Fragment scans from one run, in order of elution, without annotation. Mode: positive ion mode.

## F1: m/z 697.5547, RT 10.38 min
mz,intensity
85.0967,40
125.0893,40
133.0816,58
167.1073,45
177.0864,52
233.1614,44
237.2159,40
255.0603,44
278.2364,71
309.2791,78
311.2918,47
312.2902,41
359.2304,44
528.3302,60
630.5326,44
695.4191,94
695.5419,396
697.5557,999

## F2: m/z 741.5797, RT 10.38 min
mz,intensity
115.0734,152
117.0859,145
167.1051,82
175.1305,209
227.1246,96
233.1187,116
309.2750,101
345.1904,73
389.2479,83
429.2990,87
447.2856,90
505.3350,95
679.4513,123
737.4970,117
738.5279,93
739.4829,123
739.5694,407
741.5839,999

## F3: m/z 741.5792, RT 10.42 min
mz,intensity
115.0692,86
117.0881,120
177.1600,81
181.1562,72
233.1700,117
309.2317,86
309.2681,73
329.0673,83
333.1691,72
427.2423,77
445.2837,82
467.3048,95
496.8252,95
671.5183,91
738.5637,73
739.5024,96
739.5646,352
741.5787,999

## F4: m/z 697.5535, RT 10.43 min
mz,intensity
123.1118,71
141.0864,88
151.1147,75
165.0842,93
233.0742,74
279.1588,114
311.2892,83
327.2260,67
328.2420,72
395.3614,60
415.2708,71
417.2497,71
631.4546,66
663.4611,82
694.5147,95
694.5406,112
695.5446,424
697.5512,999

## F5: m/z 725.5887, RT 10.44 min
mz,intensity
117.0897,47
199.1653,141
233.1730,65
283.2589,183
284.2621,155
331.2088,74
389.2455,41
411.3608,49
438.2876,46
505.3412,82
554.3646,41
563.3766,84
564.3853,40
621.4167,42
670.9459,40
679.4570,124
723.5721,56
725.5904,999

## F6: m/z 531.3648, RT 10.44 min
mz,intensity
97.0610,123
135.1153,38
175.1065,51
177.1200,62
185.1532,382
200.1694,97
206.1581,61
207.0927,60
233.0801,43
247.1283,48
256.2299,38
261.1542,49
269.2718,41
375.2880,81
418.2854,42
419.3105,50
433.2909,43
531.3629,999

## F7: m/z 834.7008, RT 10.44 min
mz,intensity
131.0528,33
133.0754,39
175.1311,32
177.1104,47
183.2097,36
233.1701,43
273.2504,32
307.2646,50
309.2765,999
310.2799,213
353.3002,36
377.3401,34
465.2900,40
830.6465,33
831.5806,38
831.6345,54
832.5863,36
834.7024,214

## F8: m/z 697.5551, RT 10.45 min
mz,intensity
109.0621,47
109.0865,48
136.1187,46
141.0863,60
145.1050,47
167.1018,47
192.1014,47
197.1119,64
213.1649,50
223.0964,51
309.2814,48
388.2558,46
415.2133,62
417.2115,53
642.4727,48
694.5074,85
695.5386,323
697.5579,999

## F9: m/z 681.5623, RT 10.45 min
mz,intensity
133.0961,37
177.1087,34
183.1185,34
199.1684,247
249.1848,36
283.2602,42
303.2329,57
337.1003,494
338.0997,110
359.0289,38
365.1341,999
366.1427,218
613.4326,39
678.5285,57
678.6167,43
679.4984,58
679.5409,67
681.5616,598

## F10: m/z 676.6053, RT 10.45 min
mz,intensity
113.1241,69
165.0511,72
199.1632,93
265.2072,72
283.2598,910
284.2680,195
285.2690,63
309.2533,64
331.2424,51
337.1039,396
338.1068,65
364.4133,54
365.1335,999
366.1363,184
391.2029,75
418.2274,66
673.4713,101
674.4899,51

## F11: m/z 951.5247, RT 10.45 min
mz,intensity
117.0867,55
222.1726,60
226.9473,66
291.2126,60
323.2590,74
371.2520,63
522.2075,93
614.4097,52
625.3510,52
652.3378,66
782.6266,60
873.5921,79
948.7218,81
948.8052,57
949.5516,58
949.5874,100
949.7124,114
951.5291,999

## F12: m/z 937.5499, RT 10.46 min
mz,intensity
159.1337,17
307.2603,77
308.2519,32
349.2574,17
395.0195,34
396.0277,27
397.0310,28
413.0295,23
470.0943,22
767.4286,18
881.4861,16
906.6674,16
933.6399,33
934.6063,18
935.5342,313
935.6417,27
935.6908,21
937.5447,999

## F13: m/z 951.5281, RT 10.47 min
mz,intensity
155.1014,61
161.1193,61
238.1600,65
251.1784,73
284.2601,62
335.1438,61
337.0999,110
407.3656,73
418.7745,63
591.4441,70
873.5939,146
874.1124,88
874.6168,85
948.6346,132
949.5538,289
949.7245,105
949.7755,129
951.5316,999

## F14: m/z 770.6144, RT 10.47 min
mz,intensity
133.0877,82
151.1104,97
233.0750,84
283.1794,87
283.2605,203
284.2632,72
337.1013,111
365.1336,93
411.4072,70
472.3859,106
641.9371,73
701.4832,71
766.6595,71
767.4985,71
767.5475,98
768.5456,86
768.6027,128
770.6140,999

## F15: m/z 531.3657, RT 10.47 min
mz,intensity
95.0809,75
97.0608,62
151.0380,68
167.1008,64
185.1515,179
206.8961,63
227.2000,71
261.1115,57
285.1840,55
291.1920,59
337.0948,52
365.1288,71
376.2970,57
417.3372,48
529.5520,74
531.3656,999

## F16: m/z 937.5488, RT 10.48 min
mz,intensity
99.0757,15
107.0807,11
125.0928,11
307.2552,51
395.0150,28
396.0241,15
413.0269,21
414.0366,29
439.3362,12
469.1017,18
470.0969,21
471.0972,12
526.1628,12
768.4299,16
934.6772,17
935.5341,432
935.6334,22
937.5504,999

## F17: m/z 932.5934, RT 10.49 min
mz,intensity
393.0108,164
394.0140,177
395.0237,722
396.0346,155
411.0203,398
413.0353,999
414.0432,202
467.0815,362
469.0963,648
470.1008,142
523.1367,175
525.1550,506
526.1624,141
581.2169,373
582.2269,135
655.2975,333
711.3555,288
767.4178,146

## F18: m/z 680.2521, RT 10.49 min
mz,intensity
123.0384,22
175.0929,22
199.1653,78
223.1310,21
279.1968,20
283.2603,180
284.2669,64
337.1024,556
338.1063,115
339.1126,34
365.1344,999
366.1367,290
367.1277,35
370.2357,30
615.3958,22
678.4690,29

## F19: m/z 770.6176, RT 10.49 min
mz,intensity
103.0727,79
131.1076,78
135.0782,75
145.0660,72
167.1032,132
191.1502,72
199.1667,143
226.9519,90
229.1952,74
260.2367,82
284.2612,143
338.1017,67
487.3097,80
542.3260,68
699.4844,68
766.6699,86
767.5892,141
770.6165,999

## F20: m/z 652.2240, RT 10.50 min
mz,intensity
337.1041,999
338.1059,184
339.1052,21
649.4684,28
649.5092,24

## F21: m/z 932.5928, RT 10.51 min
mz,intensity
393.0025,187
395.0231,864
396.0240,169
411.0192,257
413.0337,999
414.0307,182
467.0843,166
469.0941,793
470.1032,217
523.1454,185
525.1622,825
526.1617,405
581.2275,223
655.2919,317
709.3458,145
711.3626,277
841.4927,316
929.7055,130

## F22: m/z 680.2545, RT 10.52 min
mz,intensity
283.2617,134
284.2602,39
337.1029,486
338.1044,58
339.1068,30
365.1329,999
366.1374,236
367.1381,67
677.4999,52
678.4788,36
678.5247,21

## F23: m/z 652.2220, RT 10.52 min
mz,intensity
337.1026,999
338.1060,120
339.1077,27
411.3549,26
649.5090,25

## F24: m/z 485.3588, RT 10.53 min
mz,intensity
107.0827,49
125.0578,54
135.0749,48
139.1120,48
140.1199,51
174.1190,52
177.1222,54
179.1682,59
201.0849,999
202.0838,56
203.1020,68
205.1232,59
219.0590,114
257.2227,59
429.3210,51
437.3351,49
482.4677,53
485.3619,642

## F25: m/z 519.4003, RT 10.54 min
mz,intensity
98.1002,47
101.0564,45
121.0613,52
121.0958,75
161.0881,44
186.1383,49
208.0627,64
233.1134,157
234.1158,74
235.1284,999
236.1310,123
261.1487,68
417.3720,58
451.3343,49
517.2863,75
517.3662,54
517.4194,62
519.4004,244

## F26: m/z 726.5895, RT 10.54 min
mz,intensity
99.0811,65
181.1198,78
199.1653,243
228.1242,82
284.2672,70
285.2687,83
291.2120,74
331.2029,87
389.2591,94
390.2570,70
409.2647,132
438.2822,79
466.8026,105
496.3370,93
519.4013,81
554.3743,106
724.5688,196
726.5946,999

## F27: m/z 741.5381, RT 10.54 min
mz,intensity
87.0412,323
117.0872,821
118.0908,376
175.1289,877
233.1759,999
337.0967,391
389.2571,418
397.3913,405
409.2658,399
438.2862,509
447.2878,744
466.3092,369
534.3787,355
679.4555,414
737.4985,631
737.5383,334
739.5657,725
739.6166,646

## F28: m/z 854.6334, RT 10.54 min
mz,intensity
99.0785,117
117.0871,273
175.1247,126
281.2434,121
283.2611,408
284.2634,124
291.2031,102
307.2553,133
337.2201,114
501.2892,137
515.3673,167
563.4059,179
618.4258,102
851.6835,155
852.6053,155
852.6628,122
852.7036,168
854.6327,999

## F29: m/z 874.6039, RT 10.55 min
mz,intensity
117.0868,310
157.1161,247
175.1307,411
186.1213,221
215.1437,233
233.1713,365
234.1775,230
337.1084,255
447.2904,253
505.3349,249
561.4116,680
562.4135,350
621.4185,313
871.1218,368
871.6259,575
872.1263,607
872.6261,239
874.6063,999

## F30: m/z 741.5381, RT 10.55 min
mz,intensity
99.0761,775
117.0878,569
157.1160,883
159.1320,543
175.1275,753
186.1185,680
193.1236,591
215.1418,756
227.1237,548
233.1700,999
337.1054,915
389.2610,756
415.2291,691
416.2355,551
505.3292,694
563.3815,769
621.4113,572
739.5724,848

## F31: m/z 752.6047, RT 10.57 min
mz,intensity
125.0656,104
137.1310,94
227.2049,203
289.2549,95
308.2639,129
311.2943,281
312.2965,136
337.0968,118
361.2360,92
438.2135,160
445.3197,91
561.4116,327
562.4266,113
749.5142,610
749.5751,263
750.5206,522
750.6200,92
752.6014,999

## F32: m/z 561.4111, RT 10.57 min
mz,intensity
89.0463,10
125.0866,9
131.0811,9
173.1293,8
180.0912,9
216.1111,9
227.1975,14
249.0922,10
275.1270,52
276.1312,13
277.1442,18
282.2761,13
287.1619,9
336.1929,10
443.3768,8
559.3905,23
559.5163,145
561.4098,999

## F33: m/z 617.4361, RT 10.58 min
mz,intensity
137.0858,39
207.1031,40
219.0808,37
225.1797,36
263.1215,36
269.2557,46
311.2823,91
312.2903,68
317.1685,39
331.1620,36
333.1612,192
335.1741,49
346.2014,37
473.3173,37
480.3616,41
615.4261,264
615.5921,40
617.4370,999

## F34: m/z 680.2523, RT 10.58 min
mz,intensity
185.1552,27
243.0940,27
283.2628,177
284.2632,81
285.2678,23
337.1047,406
338.1060,79
365.1337,999
366.1394,207
367.1443,51
677.4603,23
677.5308,26
678.4881,39

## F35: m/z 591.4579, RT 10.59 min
mz,intensity
121.0951,85
149.0572,118
175.1096,69
185.1467,112
199.1655,233
249.1425,102
264.2696,160
305.1667,90
307.1848,999
308.1873,250
319.1895,90
352.4224,79
380.2583,95
467.3018,69
505.3221,69
588.5411,202
589.4534,164
589.5516,82

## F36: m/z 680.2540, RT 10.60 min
mz,intensity
199.1675,58
211.1463,20
283.2599,210
284.2644,57
337.1027,546
338.1056,118
339.1173,21
365.1336,999
366.1385,306
367.1406,62
677.4844,27
678.4753,23
678.5233,25

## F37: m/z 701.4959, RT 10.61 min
mz,intensity
261.1431,102
293.2087,80
309.2776,999
310.2805,286
311.2924,283
365.1327,111
387.2603,87
415.2850,73
417.2223,351
629.4562,79
630.4305,69
697.5521,65
698.5629,338
698.9916,92
699.4112,69
699.4755,232
699.5399,330
701.4976,594

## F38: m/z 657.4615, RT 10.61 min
mz,intensity
95.0849,126
233.0715,279
282.2776,123
309.2773,362
319.1917,146
339.1000,151
345.2410,412
346.2425,225
348.1695,129
401.2285,999
402.2266,281
403.2230,155
653.5221,167
654.5364,383
655.4077,127
655.4777,205
655.5280,348
657.4637,818

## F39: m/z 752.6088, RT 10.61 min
mz,intensity
80.9436,56
108.0777,81
195.1166,61
275.1963,60
278.2426,55
311.2958,265
312.2981,96
377.3402,99
399.2438,60
439.3247,54
469.3311,70
503.4170,58
629.4488,62
749.3726,61
749.5204,306
750.5157,205
750.6494,69
752.6064,999

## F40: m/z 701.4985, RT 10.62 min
mz,intensity
187.0147,83
261.1454,179
309.2765,999
310.2787,192
311.2905,297
387.2439,181
417.2223,170
418.2291,100
419.2442,86
421.3437,84
545.4208,116
697.5514,179
698.4768,151
698.5591,330
699.4786,252
699.5137,204
699.5506,272
701.4978,772

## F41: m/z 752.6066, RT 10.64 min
mz,intensity
96.1029,77
133.0786,76
155.0662,74
215.1833,73
309.2867,164
311.2889,289
335.2118,87
369.2322,76
402.9625,81
423.3650,73
465.3189,86
471.3034,86
480.4426,73
749.5178,253
749.5953,106
750.5169,91
750.9912,75
752.6108,999

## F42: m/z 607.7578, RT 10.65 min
mz,intensity
115.0695,454
117.0859,654
175.1270,702
226.9498,610
233.1742,999
267.1773,330
291.2123,965
313.1927,397
387.2319,381
389.2532,633
447.2896,702
448.2970,459
467.8017,389
505.3363,627
562.3682,353
563.3774,467
605.4633,963
605.5105,379

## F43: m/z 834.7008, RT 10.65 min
mz,intensity
117.0894,137
133.0597,65
236.1473,89
309.2771,999
309.3556,77
310.2820,173
365.1367,155
515.8129,69
547.4109,65
549.4350,75
652.5809,86
830.5742,116
831.5931,67
831.6426,107
832.6119,142
832.6813,67
833.0916,77
834.6976,388

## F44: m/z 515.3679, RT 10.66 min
mz,intensity
165.1227,65
189.0757,79
207.1327,60
231.0953,46
249.1088,63
250.1096,63
255.2253,73
259.1283,199
322.2244,54
337.1103,106
347.3255,56
376.2165,50
395.3574,44
445.0987,43
455.3351,45
515.3647,999

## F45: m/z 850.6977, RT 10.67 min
mz,intensity
133.0821,91
159.1144,103
177.1105,96
221.1418,103
239.1521,85
245.2290,108
283.2578,234
307.2623,999
308.2659,384
309.2719,191
323.2549,111
337.0972,83
351.2849,93
815.6637,93
847.5853,101
847.6662,92
848.6626,136
850.6880,236

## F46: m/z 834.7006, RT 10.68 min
mz,intensity
133.0834,79
173.1306,44
253.1620,50
261.1609,44
279.2280,50
309.2754,999
310.2828,187
311.3165,45
337.1005,79
353.2990,57
358.2800,43
365.1370,58
489.4359,46
510.3325,46
637.5419,57
830.5723,63
832.6021,77
832.6893,45

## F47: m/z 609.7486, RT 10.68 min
mz,intensity
117.0872,510
175.1277,333
186.1208,289
197.1179,299
226.9496,283
233.1749,323
302.2079,279
389.2521,364
429.2812,300
445.2730,360
447.2967,459
467.2990,403
505.3361,300
563.3814,529
606.4459,295
607.4720,863
607.5374,346
609.7421,999

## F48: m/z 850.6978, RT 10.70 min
mz,intensity
165.1216,89
209.1512,55
227.2065,51
271.2612,71
283.1714,64
283.2651,163
291.2653,63
307.2599,999
308.2621,206
309.2758,129
310.2794,55
323.2552,107
847.5780,85
847.8629,77
848.5821,88
848.6279,65
848.6601,66
850.6944,174

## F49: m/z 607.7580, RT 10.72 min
mz,intensity
117.0882,705
157.1193,349
175.1297,533
226.9468,222
233.1726,577
291.2127,258
313.1994,376
380.2435,393
389.2477,523
390.2570,242
409.7660,251
438.2874,404
447.2917,999
496.3211,224
505.3315,692
563.3785,736
564.3795,246
605.4552,227

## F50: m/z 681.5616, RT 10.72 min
mz,intensity
267.1209,28
279.1570,25
283.2617,38
284.2661,57
337.1020,454
338.1063,79
365.1331,999
366.1377,202
367.1403,43
369.2299,23
401.2313,59
678.4807,27
679.4767,28
679.5635,29
681.5616,596

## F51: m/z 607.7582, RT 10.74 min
mz,intensity
99.0756,234
117.0881,817
175.1293,931
186.1222,249
233.1728,546
291.2125,397
331.2086,235
371.2381,286
389.2477,858
438.2763,221
447.2913,999
448.3025,265
467.3000,268
505.3397,695
506.3334,309
563.3708,670
605.4428,307
605.4899,223

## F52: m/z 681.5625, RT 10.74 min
mz,intensity
243.0955,23
283.2656,25
284.2588,35
337.1015,401
338.1067,83
339.1042,21
365.1339,999
366.1371,170
367.1380,45
401.2271,26
679.5118,32
679.5565,32
681.5599,579

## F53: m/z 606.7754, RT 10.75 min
mz,intensity
99.0756,228
115.0710,196
117.0876,442
157.1170,375
175.1297,614
186.1205,305
233.1721,665
291.2170,379
380.2462,294
389.2506,504
390.2482,278
409.2672,210
447.2898,999
448.2964,311
505.3311,701
525.8561,190
563.3814,635
564.3840,354

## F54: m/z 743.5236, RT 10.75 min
mz,intensity
117.0873,353
175.1285,587
186.1210,219
215.1509,200
233.1721,283
291.2148,421
309.2753,999
349.2575,197
447.2924,223
505.3316,264
544.5042,235
545.5106,180
562.5193,313
563.3750,270
563.5176,281
679.4573,345
724.5715,375
741.5586,223

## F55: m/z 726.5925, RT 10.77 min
mz,intensity
189.0990,41
207.0965,33
233.0739,61
235.0885,47
253.1406,35
262.2489,59
279.0863,53
283.2547,90
290.1282,43
297.0943,71
317.2034,38
336.1548,54
337.1007,39
353.1576,63
671.6666,34
723.5740,185
724.5623,129
726.5923,999

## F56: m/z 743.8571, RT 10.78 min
mz,intensity
117.0860,314
157.1198,281
175.1299,564
215.1420,179
233.1712,429
262.2513,497
309.2773,922
447.2912,237
505.3307,180
544.5096,613
545.5112,247
562.5168,999
563.3740,229
563.5221,217
724.5726,891
725.5735,198
737.5032,187
741.5739,256

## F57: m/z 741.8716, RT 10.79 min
mz,intensity
115.0698,216
117.0860,335
175.1281,674
215.1424,269
233.1724,654
262.2478,481
309.2765,293
447.2871,212
505.3286,251
544.5063,560
545.5095,349
562.5175,999
563.5225,405
621.4162,186
724.5684,708
725.5765,411
737.4989,239
739.5977,169

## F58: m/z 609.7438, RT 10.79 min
mz,intensity
117.0866,205
175.1301,333
186.1193,177
233.1703,216
291.2148,168
331.2022,155
371.2383,244
380.2434,358
389.2514,270
390.2548,149
438.2836,266
445.2740,228
447.2910,419
467.3107,164
505.3343,370
563.3739,274
607.4590,681
609.7443,999

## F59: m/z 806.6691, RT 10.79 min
mz,intensity
113.1289,77
177.1091,67
255.2235,93
283.2597,457
284.2590,68
307.2611,999
308.2622,240
309.2819,68
323.2571,177
324.2628,65
338.1056,85
803.2273,88
803.3622,178
803.5821,136
803.8629,136
804.3550,181
804.8554,79
806.6707,80

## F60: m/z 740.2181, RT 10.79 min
mz,intensity
115.0726,218
117.0860,328
157.1180,275
175.1269,678
233.1705,639
262.2494,368
291.2177,232
389.2473,230
447.2905,463
505.3374,299
544.5010,785
562.5186,904
563.5242,351
621.4126,264
679.4493,239
724.5688,999
725.5776,305
737.4957,360

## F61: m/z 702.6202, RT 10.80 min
mz,intensity
121.0920,32
223.1254,28
239.1506,36
307.2562,41
309.2747,999
310.2777,285
311.2919,272
312.2941,95
365.1364,161
415.2013,33
416.2061,26
417.2209,145
419.2174,26
699.4547,63
699.5026,79
699.5295,90
700.1665,26
700.5336,59

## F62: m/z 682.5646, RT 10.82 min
mz,intensity
151.1066,24
231.1309,26
239.1605,56
261.1465,37
283.2635,35
284.2611,65
337.1023,523
338.1050,160
365.1339,999
366.1368,435
367.1346,93
399.2077,55
401.2248,119
402.2312,26
679.5408,87
680.4942,29
680.5514,85
682.5689,552

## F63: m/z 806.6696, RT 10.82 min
mz,intensity
133.0762,57
255.2360,61
283.2616,561
284.2621,93
307.2597,999
308.2646,206
309.2752,89
323.2549,288
324.2546,79
325.2684,57
771.6186,60
803.2211,103
803.3583,144
803.5421,65
803.6095,63
803.8669,143
804.3630,168
804.8682,92

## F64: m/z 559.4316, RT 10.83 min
mz,intensity
95.0804,24
123.0805,26
140.0659,25
150.0948,24
200.1529,21
204.1411,22
219.1318,26
220.1637,26
241.1971,21
261.1418,200
262.1497,47
275.1583,999
276.1621,137
277.1364,32
277.1590,24
411.3618,32
557.4175,48
559.4256,186

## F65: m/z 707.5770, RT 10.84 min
mz,intensity
177.1156,24
221.1492,25
309.2750,64
310.2832,53
311.2918,309
312.2930,55
325.2332,24
353.2888,28
365.1327,999
366.1359,283
367.1469,32
427.2973,30
434.9584,34
643.4223,27
704.4767,26
704.5422,35
705.5170,83
707.5804,859

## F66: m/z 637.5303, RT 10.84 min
mz,intensity
93.0662,39
135.0851,44
151.1053,51
155.1035,41
162.9964,43
195.0949,48
285.2740,42
324.1927,39
325.1944,39
327.2273,42
337.1050,51
423.3700,85
430.3338,61
634.4764,45
635.4807,152
635.5805,53
635.6135,46
637.5399,999

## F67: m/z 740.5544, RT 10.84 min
mz,intensity
115.0702,365
117.0861,999
157.1199,417
175.1298,909
186.1210,523
215.1443,366
233.1715,850
291.2181,381
371.2402,272
447.2897,313
505.3310,513
544.5038,755
562.5225,529
563.3806,383
621.4155,278
679.4579,470
724.5778,438
737.5029,509

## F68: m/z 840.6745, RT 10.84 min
mz,intensity
133.0795,80
175.1309,85
183.2141,61
208.1358,66
227.1980,999
228.1988,419
229.2083,64
283.2609,127
324.2953,62
365.1346,99
389.2467,107
424.8160,63
429.3333,86
441.2615,74
447.2921,62
837.6099,134
837.6541,131
840.6732,572

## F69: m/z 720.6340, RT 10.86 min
mz,intensity
283.1727,20
283.2604,999
284.2656,145
307.2605,252
308.2646,52
309.2728,21
717.4873,28
718.5949,40
720.6362,48

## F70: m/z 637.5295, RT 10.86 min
mz,intensity
99.0397,35
111.0781,34
143.1001,42
183.1006,49
201.1585,40
209.1118,49
273.1485,29
283.2593,43
293.1745,36
301.2149,30
307.1505,30
309.1627,39
335.1893,43
337.0935,34
634.5403,48
635.4498,41
635.5221,236
637.5363,999

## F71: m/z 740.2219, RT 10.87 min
mz,intensity
115.0714,324
117.0861,529
157.1196,389
175.1304,533
233.1722,836
244.1638,306
291.2151,272
389.2542,288
447.2874,334
544.5067,538
562.5188,999
563.3696,425
563.5217,395
621.4183,348
679.4609,298
724.5770,783
725.5810,292
737.5060,350

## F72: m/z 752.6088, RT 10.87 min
mz,intensity
119.0491,53
133.0819,89
147.0415,47
189.0957,44
227.1953,160
251.0574,47
310.2775,160
311.2883,172
317.2088,83
326.2647,53
337.1040,51
346.1068,45
355.0724,52
411.3810,51
749.5582,52
749.6017,55
750.5971,65
752.6078,999

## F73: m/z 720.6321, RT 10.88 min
mz,intensity
283.2600,999
284.2646,155
307.2596,204
308.2644,46
309.2722,30
324.2688,30
718.5033,25
718.5840,25
720.6312,93

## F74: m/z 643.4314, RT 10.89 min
mz,intensity
181.0425,61
192.1791,47
195.0958,53
207.0606,67
209.0800,127
211.0590,50
227.1247,68
233.0711,392
234.0821,63
235.0544,97
253.0661,197
283.2553,130
333.1593,93
361.2371,62
385.2227,71
411.3623,77
641.4663,116
643.4310,999

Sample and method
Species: Homo sapiens
Mass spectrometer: maXis
Study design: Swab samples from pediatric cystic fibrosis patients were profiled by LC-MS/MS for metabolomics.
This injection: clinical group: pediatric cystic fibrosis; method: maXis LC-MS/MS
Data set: Pediatric CF samples
Tags: Cystic fibrosis, pediatric
MassIVE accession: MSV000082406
